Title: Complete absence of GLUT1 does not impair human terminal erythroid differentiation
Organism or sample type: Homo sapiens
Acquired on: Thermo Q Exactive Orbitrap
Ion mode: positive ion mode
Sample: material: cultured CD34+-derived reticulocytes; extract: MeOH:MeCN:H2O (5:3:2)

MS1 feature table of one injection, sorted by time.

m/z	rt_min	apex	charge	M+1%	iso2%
269.1282	2.14	3.6e4	-	-	-
195.1226	2.14	2.6e4	-	-	-
341.2674	2.14	2.2e4	-	-	-
623.3289	2.14	1.6e4	-	-	-
339.2503	2.15	1.0e5	-	-	-
291.1929	2.15	1.6e4	-	-	-
195.1015	2.16	2.0e5	-	-	-
487.0913	2.16	1.9e5	1	37	23
354.1911	2.16	1.2e5	1	19	-
447.0989	2.16	1.1e5	1	40	26
167.0702	2.16	1.1e5	-	-	-
273.1094	2.16	9.7e4	-	-	-
429.0884	2.16	8.7e4	1	33	-
510.1673	2.16	7.5e4	1	37	-
465.1096	2.16	6.6e4	-	-	-
371.1678	2.16	4.5e4	-	-	-
193.1223	2.16	4.3e4	-	-	-
259.0938	2.16	4.1e4	-	-	-
400.3781	2.16	3.2e4	-	-	-
323.1590	2.17	2.7e5	1	18	-
357.2783	2.17	5.9e4	-	-	-
218.1035	2.17	1.3e4	-	-	-
281.1745	2.18	1.3e5	-	-	-
303.1563	2.18	1.3e5	-	-	-
327.2138	2.18	5.7e4	-	-	-
547.4828	2.18	4.1e4	1	41	-
281.1648	2.18	3.2e4	-	-	-
812.5173	2.18	2.2e4	1	55	-
429.3183	2.18	1.3e4	-	-	-
385.2922	2.18	1.2e4	-	-	-
492.4042	2.18	1.2e4	-	-	-
181.1585	2.18	9.3e3	-	-	-
103.0871	2.18	8.4e3	-	-	-
145.1698	2.18	8.1e3	-	-	-
121.0762	2.18	8.0e3	-	-	-
502.2923	2.18	9.5e4	1	28	-
255.2316	2.18	9.2e4	-	-	-
359.3416	2.18	3.6e4	-	-	-
319.2242	2.18	3.2e4	-	-	-
391.1462	2.18	2.9e4	-	-	-
312.3620	2.18	2.3e4	-	-	-
524.2744	2.18	2.2e4	-	-	-
381.1176	2.18	1.9e4	-	-	-
227.2003	2.18	1.7e4	-	-	-
186.1852	2.18	1.6e4	-	-	-
192.1241	2.18	1.5e4	-	-	-
181.1446	2.18	1.4e4	-	-	-
213.1462	2.18	1.2e4	-	-	-
327.2507	2.18	1.2e4	-	-	-
191.0926	2.18	9.3e3	-	-	-
204.1236	2.18	9.2e3	-	-	-
197.1510	2.19	9.6e4	-	-	-
237.2211	2.19	4.8e4	-	-	-
139.0977	2.19	1.2e4	-	-	-
153.0895	2.19	1.1e4	-	-	-
74.0483	2.19	9.7e3	-	-	-
772.5821	2.19	8.9e3	-	-	-
253.2159	2.20	7.1e4	-	-	-
73.0656	2.20	5.8e4	-	-	-
179.1429	2.20	1.5e4	-	-	-
235.2053	2.20	1.1e4	-	-	-
174.0900	2.20	9.6e3	-	-	-
623.3545	2.21	1.3e5	-	-	-
293.2082	2.21	1.0e5	1	16	-
529.4722	2.21	8.2e4	1	39	-
271.2264	2.21	5.3e4	-	-	-
470.3683	2.21	2.7e4	-	-	-
225.2211	2.21	1.7e4	-	-	-
514.3945	2.21	1.6e4	-	-	-
315.1903	2.21	1.6e4	-	-	-
176.1056	2.21	1.3e4	-	-	-
131.5336	2.21	1.0e4	-	-	-
79.0424	2.21	1.0e4	-	-	-
800.5489	2.21	9.7e3	-	-	-
289.1535	2.22	2.2e5	-	-	-
365.2659	2.22	1.4e5	-	-	-
266.2111	2.22	8.3e4	-	-	-
388.3416	2.22	7.9e4	-	-	-
98.9847	2.22	6.6e4	-	-	-
221.1535	2.22	6.3e4	-	-	-
360.3102	2.22	5.6e4	-	-	-
387.2711	2.22	5.0e4	-	-	-
165.0910	2.22	4.8e4	-	-	-
426.3420	2.22	3.2e4	-	-	-
317.2081	2.22	3.2e4	-	-	-
382.3157	2.22	2.2e4	-	-	-
203.1429	2.22	1.9e4	-	-	-
409.2918	2.23	1.6e5	1	24	-
404.3365	2.23	1.1e5	1	25	-
492.3888	2.23	1.1e5	1	27	-
497.3442	2.23	1.1e5	1	29	-
219.2105	2.23	1.0e5	-	-	-
235.1691	2.23	8.3e4	-	-	-
432.3679	2.23	6.3e4	1	26	-
417.3446	2.23	5.8e4	-	-	-
211.1092	2.23	5.7e4	-	-	-
312.2294	2.23	4.6e4	-	-	-
299.2189	2.23	3.9e4	-	-	-
536.4150	2.23	3.3e4	-	-	-
343.2451	2.23	3.2e4	-	-	-
